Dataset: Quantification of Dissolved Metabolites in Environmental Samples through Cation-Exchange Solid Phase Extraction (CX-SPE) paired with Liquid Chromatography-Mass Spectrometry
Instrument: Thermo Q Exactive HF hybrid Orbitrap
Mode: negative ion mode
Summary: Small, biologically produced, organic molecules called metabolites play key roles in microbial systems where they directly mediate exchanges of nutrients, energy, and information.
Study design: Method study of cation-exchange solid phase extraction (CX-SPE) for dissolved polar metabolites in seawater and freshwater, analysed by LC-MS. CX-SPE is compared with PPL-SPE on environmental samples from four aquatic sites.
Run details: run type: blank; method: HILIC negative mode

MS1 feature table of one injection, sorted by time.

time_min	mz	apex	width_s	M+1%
7.93	227.057	1.4e5	25	-
7.93	255.882	1.4e5	24	-
7.93	307.678	9.6e4	20	-
7.93	322.839	6.8e4	16	-
7.93	296.689	4.7e4	7	-
7.94	180.842	2.7e5	12	-
7.94	178.844	2.2e5	14	-
7.94	374.869	2.1e5	10	-
7.94	375.870	1.3e5	4	-
7.94	205.901	1.2e5	11	-
7.94	358.856	1.1e5	7	-
7.94	269.961	1.1e5	20	-
7.94	392.820	1.0e5	15	-
7.94	61.027	9.7e4	39	-
7.94	356.859	7.7e4	11	-
7.94	406.811	6.7e4	9	-
7.94	226.761	5.4e4	11	-
7.96	224.763	2.3e5	18	-
7.96	120.908	1.2e5	13	-
7.96	267.963	1.2e5	20	-
7.96	256.879	1.0e5	21	-
7.97	167.053	1.4e5	17	-
7.97	176.904	6.5e4	17	-
7.99	167.851	9.3e4	24	-
7.99	212.132	8.3e4	74	-
7.99	140.985	6.8e4	66	-
7.99	206.163	6.6e4	52	-
7.99	419.187	5.8e4	10	-
7.99	164.899	5.5e4	13	-
7.99	166.093	3.7e4	12	-
8.01	354.878	2.2e5	16	-
8.01	253.884	1.1e5	24	-
8.01	91.021	1.0e5	158	-
8.01	78.931	9.2e4	10	-
8.01	94.913	7.7e4	14	-
8.01	96.911	7.6e4	9	-
8.01	178.054	5.2e4	32	-
8.04	326.188	3.4e4	6	-
8.05	122.035	2.5e5	8	-
8.05	107.037	5.2e4	9	-
8.07	61.017	1.8e5	7	-
8.07	297.154	7.1e4	20	-
8.07	257.240	3.6e4	29	-
8.09	257.734	7.3e4	8	-
8.09	408.840	6.5e4	5	-
8.09	259.732	5.4e4	7	-
8.10	165.894	8.2e4	9	-
8.10	136.877	5.0e4	12	-
8.10	143.070	3.4e4	10	-
8.12	163.896	6.1e4	9	-
8.12	215.082	3.7e4	8	-
8.13	152.046	2.9e5	4	-
8.13	96.056	2.9e5	7	-
8.13	237.090	2.9e5	4	-
8.13	93.008	2.8e5	9	-
8.13	151.062	2.8e5	4	-
8.13	149.083	2.8e5	7	-
8.13	230.105	2.7e5	5	-
8.13	139.051	2.7e5	4	-
8.13	67.029	2.7e5	4	-
8.13	199.074	2.6e5	6	-
8.13	188.094	2.6e5	7	-
8.13	205.073	2.6e5	6	-
8.13	243.100	2.6e5	6	-
8.13	116.024	2.5e5	4	-
8.13	164.046	2.5e5	4	-
8.13	127.050	2.5e5	4	-
8.13	188.057	2.5e5	6	-
8.13	158.072	2.5e5	4	-
8.13	164.082	2.5e5	4	-
8.13	176.082	2.4e5	6	-
8.13	250.037	2.4e5	50	-
8.13	156.056	2.4e5	5	-
8.13	165.078	2.2e5	4	-
8.13	200.057	2.2e5	7	-
8.13	84.019	2.2e5	4	-
8.13	211.073	2.2e5	3	-
8.13	117.020	2.2e5	5	-
8.13	239.105	2.1e5	4	-
8.13	191.057	2.1e5	4	-
8.13	142.040	2.1e5	6	-
8.13	112.040	2.1e5	4	-
8.13	193.073	2.1e5	6	-
8.13	182.047	2.0e5	6	-
8.13	113.035	2.0e5	4	-
8.13	110.071	1.9e5	5	-
8.13	140.046	1.9e5	4	-
8.13	169.052	1.9e5	4	-
8.13	180.078	1.9e5	7	-
8.13	94.029	1.9e5	4	-
8.13	199.062	1.9e5	4	-
8.13	242.105	1.8e5	3	-
8.13	89.013	1.7e5	7	-
8.13	215.093	1.7e5	6	-
8.13	168.058	1.7e5	179	-
8.13	155.036	1.6e5	6	-
8.13	224.094	1.5e5	5	-
8.13	197.083	1.5e5	8	-
8.13	119.061	1.5e5	10	-
8.13	115.029	1.5e5	4	-
8.13	123.067	1.4e5	7	-
8.13	88.003	1.4e5	4	-
8.13	158.035	1.4e5	6	-
8.13	151.051	1.4e5	6	-
8.13	98.035	1.3e5	4	-
8.13	138.030	1.3e5	6	-
8.13	187.073	1.3e5	4	-
8.13	185.046	1.2e5	6	-
8.13	123.019	1.2e5	4	-
8.13	150.030	1.2e5	4	-
8.13	117.045	1.2e5	7	-
8.13	101.035	1.1e5	6	-
8.13	99.055	1.1e5	6	-
8.13	366.036	1.0e5	3	-
8.13	165.041	1.0e5	9	-
8.13	93.045	9.1e4	4	-
8.13	312.012	8.9e4	40	-
8.13	227.052	8.4e4	42	-
8.13	79.029	8.2e4	12	-
8.13	115.050	7.7e4	5	-
8.13	239.113	7.2e4	20	-
8.13	176.817	6.5e4	7	-
8.15	102.055	1.4e5	212	-
8.15	178.815	6.8e4	11	-
8.15	76.003	4.1e4	9	-
8.16	116.928	1.1e5	43	-
8.16	420.171	3.8e4	12	-
8.18	61.002	1.6e5	9	-
8.21	78.973	5.9e4	23	-
8.21	108.995	3.8e4	39	-
8.23	107.037	7.8e4	10	-
8.23	84.044	6.2e4	6	-
8.23	226.010	3.5e4	21	-
8.24	61.116	1.4e5	7	-
8.24	170.101	4.0e4	23	-
8.24	208.043	3.7e4	14	-
8.26	167.053	1.5e5	46	-
8.26	337.907	1.4e5	40	-
8.26	136.991	7.6e4	41	-
8.29	146.965	1.0e5	35	-
8.29	381.204	5.6e4	46	-
8.31	313.932	6.5e4	40	-
8.31	238.128	3.8e4	23	-
8.31	200.173	3.5e4	8	-
8.31	145.983	3.4e4	26	-
8.34	61.017	2.4e5	24	-
8.34	61.018	1.4e5	5	-
8.34	211.912	6.0e4	40	-
8.34	94.931	4.6e4	27	-
8.34	118.050	4.4e4	43	-
8.35	122.035	1.4e5	5	-
8.35	212.236	4.7e4	35	-
8.35	421.170	3.8e4	19	-
8.37	164.035	5.8e4	49	-
8.38	339.905	6.9e4	31	-
8.38	233.155	3.9e4	8	-
8.38	560.877	3.7e4	25	-
8.38	310.130	3.6e4	6	-
8.40	61.998	8.2e4	17	-
8.42	272.019	1.4e5	43	-
8.42	141.001	1.3e5	11	-
8.42	212.134	5.3e4	7	-
8.42	229.063	4.1e4	39	-
8.42	230.105	3.9e4	12	-
8.42	227.105	3.8e4	7	-
8.43	76.987	8.5e4	7	-
8.43	166.957	6.6e4	48	-
8.43	123.067	5.8e4	4	-
8.43	109.051	5.7e4	5	-
8.43	117.091	5.0e4	61	-
8.43	199.073	4.6e4	11	-
8.43	265.148	3.6e4	10	-
8.43	234.042	3.6e4	23	-
8.43	137.054	3.4e4	7	-
8.45	122.035	2.0e5	5	-
8.45	134.972	6.3e4	51	-
8.46	174.954	1.7e5	39	-
8.46	61.116	1.5e5	18	-
8.46	125.899	5.7e4	16	-
8.46	156.066	4.3e4	30	-
8.48	207.050	5.4e4	16	-
8.49	228.932	4.2e4	35	-
8.51	116.071	3.8e4	13	-
8.52	144.975	7.1e4	53	-
8.52	61.011	3.4e4	7	-
8.54	141.000	1.3e5	20	-
8.54	393.010	3.5e4	56	-
8.57	173.957	2.7e5	38	-
8.57	122.035	1.9e5	8	-
8.57	61.017	1.2e5	8	-
8.57	162.959	6.1e4	42	-
8.57	94.931	4.3e4	4	-
8.59	78.966	2.3e5	150	-
8.59	220.098	4.8e4	14	-
8.60	310.903	6.8e4	33	-
8.60	136.936	4.8e4	35	-
8.60	94.997	4.0e4	7	-
8.62	155.946	1.4e5	37	-
8.62	174.962	4.3e4	39	-
8.63	235.954	1.1e5	44	-
8.65	208.042	4.0e4	15	-
8.67	239.106	2.9e5	4	-
8.67	122.967	2.9e5	35	-
8.67	226.074	2.9e5	7	-
8.67	230.105	2.9e5	5	-
8.67	224.094	2.9e5	6	-
8.67	115.029	2.9e5	6	-
8.67	193.073	2.9e5	6	-
8.67	151.051	2.8e5	5	-
8.67	205.073	2.8e5	5	-
8.67	79.956	2.8e5	65	-
8.67	255.101	2.8e5	6	-
8.67	123.019	2.7e5	4	-
8.67	140.046	2.7e5	5	-
8.67	110.024	2.7e5	4	-
8.67	150.030	2.7e5	5	-
8.67	142.040	2.7e5	4	-
8.67	122.072	2.7e5	6	-
8.67	87.008	2.6e5	4	-
8.67	69.008	2.6e5	5	-
8.67	188.094	2.6e5	5	-
8.67	119.035	2.5e5	4	-
8.67	215.094	2.5e5	4	-
8.67	154.062	2.5e5	4	-
8.67	197.083	2.4e5	4	-
8.67	229.085	2.4e5	8	-
8.67	176.057	2.4e5	8	-
8.67	138.030	2.4e5	5	-
8.67	194.940	2.3e5	4	-
8.67	123.067	2.3e5	6	-
8.67	243.100	2.3e5	5	-
8.67	117.045	2.2e5	6	-
8.67	240.089	2.2e5	5	-
8.67	176.046	2.2e5	5	-
8.67	242.105	2.2e5	6	-
8.67	180.078	2.2e5	7	-
8.67	126.030	2.1e5	5	-
8.67	218.105	2.1e5	6	-
8.67	99.055	2.1e5	4	-
8.67	177.042	2.0e5	6	-
8.67	238.109	2.0e5	46	-
8.67	203.057	2.0e5	6	-
8.67	185.046	2.0e5	5	-
8.67	100.003	1.9e5	4	-
8.67	88.003	1.9e5	4	-
8.67	119.048	1.9e5	8	-
8.67	80.011	1.8e5	259	-
8.67	187.074	1.8e5	7	-
8.67	292.892	1.7e5	6	-
8.67	226.109	1.6e5	4	-
8.67	181.052	1.6e5	9	-
8.67	100.039	1.4e5	73	-
8.67	115.050	1.4e5	6	-
8.67	227.093	1.4e5	19	-
8.67	153.030	1.3e5	6	-
8.67	199.098	1.3e5	4	-
8.67	84.008	1.3e5	30	-
8.67	87.019	1.3e5	4	-
8.67	355.099	1.2e5	42	-
8.67	244.120	1.2e5	7	-
8.67	137.071	1.2e5	8	-
8.67	235.122	1.2e5	16	-
8.67	229.073	1.1e5	7	-
8.67	112.014	1.1e5	5	-
8.67	239.140	1.0e5	48	-
8.67	178.054	1.0e5	5	-
8.67	71.013	9.9e4	13	-
8.67	115.003	9.1e4	4	-
8.67	100.960	8.2e4	7	-
8.67	378.146	6.8e4	22	-
8.68	61.002	1.7e5	8	-
8.68	76.987	7.6e4	26	-
8.68	76.003	6.1e4	21	-
8.70	105.018	4.1e4	10	-
8.73	116.959	4.8e4	32	-
8.74	61.017	2.4e5	6	-
8.74	123.901	1.3e5	52	-
8.74	212.131	6.1e4	27	-
8.76	96.984	2.3e5	236	-
8.76	153.039	7.3e4	11	-
8.76	78.973	5.8e4	36	-
8.78	121.029	2.3e5	65	-
8.78	364.890	1.1e5	12	-
8.78	61.027	8.3e4	41	-
8.78	366.887	6.7e4	9	-
8.79	107.037	7.2e4	25	-
8.79	270.899	4.3e4	8	-
8.79	215.068	3.5e4	15	-
8.81	287.912	1.4e5	30	-
8.81	129.055	5.7e4	68	-
8.81	125.899	5.4e4	13	-
8.84	309.946	3.8e4	25	-
8.85	224.013	2.6e5	27	-
8.85	289.909	7.3e4	17	-
8.85	457.146	3.6e4	21	-
8.87	127.076	1.3e5	13	-
8.87	177.041	4.6e4	9	-
8.87	223.073	3.6e4	6	-
8.87	84.044	3.5e4	16	-
8.88	171.831	2.4e5	25	-
8.88	259.936	1.0e5	24	-
8.88	212.017	7.0e4	41	-
8.88	257.240	4.1e4	5	-
8.88	121.059	3.4e4	10	-
8.88	203.057	3.4e4	7	-
8.90	122.035	2.9e5	6	-
8.90	61.001	2.6e5	8	-
8.90	93.008	1.9e5	12	-
8.90	226.010	9.3e4	27	-
8.90	173.828	8.2e4	23	-
8.90	79.029	7.1e4	8	-
8.90	199.073	6.4e4	9	-
8.90	148.062	6.0e4	17	-
8.90	61.998	5.6e4	8	-
8.90	241.085	4.5e4	7	-
8.90	132.039	4.2e4	7	-
8.90	180.077	4.2e4	18	-
8.90	251.106	4.2e4	15	-
8.90	227.105	4.0e4	8	-
8.90	134.046	4.0e4	20	-
8.90	164.065	3.5e4	7	-
8.90	218.105	3.4e4	8	-
8.92	320.909	5.4e4	17	-
8.92	310.130	4.8e4	24	-
8.93	212.936	3.9e4	11	-
8.93	61.037	3.6e4	10	-
8.93	141.074	3.5e4	9	-
8.95	215.092	9.3e4	20	-
8.95	259.083	4.2e4	14	-
8.96	122.035	2.2e5	12	-
8.96	123.067	5.6e4	27	-
8.96	217.108	3.9e4	22	-
8.96	126.030	3.6e4	15	-
8.98	243.088	8.3e4	25	-
8.98	172.028	4.4e4	12	-
8.98	116.034	4.1e4	6	-
8.99	187.097	2.2e5	11	-
8.99	417.181	9.9e4	18	-
8.99	132.953	6.9e4	10	-
8.99	157.086	5.2e4	32	-
8.99	156.066	3.5e4	30	-
9.01	61.017	2.2e5	7	-
9.01	152.883	6.8e4	9	-
9.02	136.862	1.8e5	14	-
9.02	306.013	1.1e5	16	-
9.02	328.169	6.1e4	14	-
9.02	197.807	5.7e4	9	-
9.02	110.898	4.4e4	7	-
9.02	346.892	4.3e4	11	-
9.02	138.859	3.6e4	11	-
9.04	74.961	2.0e5	22	-
9.04	336.899	1.0e5	18	-
9.04	157.908	8.0e4	9	-
9.04	473.283	4.4e4	14	-
9.06	312.909	3.0e5	10	27
9.06	72.942	2.6e5	11	-
9.06	128.998	2.6e5	9	-
9.06	225.026	2.3e5	12	-
9.06	223.029	2.2e5	14	-
9.06	130.995	2.1e5	9	-
9.06	211.931	1.9e5	20	-
9.06	130.956	1.5e5	14	-
9.06	304.016	1.4e5	16	-
9.06	212.928	1.2e5	18	-
9.06	136.891	1.1e5	17	-
9.06	76.958	1.0e5	20	-
9.06	88.003	9.9e4	21	-
9.06	329.924	9.2e4	11	-
9.06	293.177	8.6e4	101	-
9.06	112.985	8.2e4	21	-
9.06	311.912	7.7e4	8	-
9.06	150.886	7.6e4	7	-
9.06	229.072	6.8e4	21	-
9.06	128.891	5.4e4	10	-
9.06	74.939	5.2e4	12	-
9.06	108.901	4.9e4	14	-
9.06	436.114	4.8e4	13	-
9.06	170.833	4.8e4	22	-
9.06	276.932	4.4e4	7	-
9.06	190.936	4.2e4	14	-
9.06	97.977	4.0e4	22	-
9.06	259.921	3.7e4	5	-
9.06	150.041	3.5e4	5	-
9.07	96.921	1.8e5	14	-
9.07	258.922	1.6e5	11	-
9.07	215.056	1.4e5	10	-
9.07	112.998	1.2e5	25	-
9.07	406.903	1.1e5	20	25
9.07	227.023	9.0e4	11	-
9.07	155.911	8.8e4	11	-
9.07	318.912	6.4e4	20	-
9.07	130.888	6.2e4	10	-
9.07	250.050	6.1e4	20	-
9.07	135.894	5.7e4	17	-
9.07	198.954	4.8e4	18	-
9.07	257.925	4.7e4	9	-
9.07	434.117	4.4e4	16	-
9.07	268.914	4.4e4	14	-
9.10	140.071	2.8e5	23	-
9.10	355.838	3.5e4	9	-
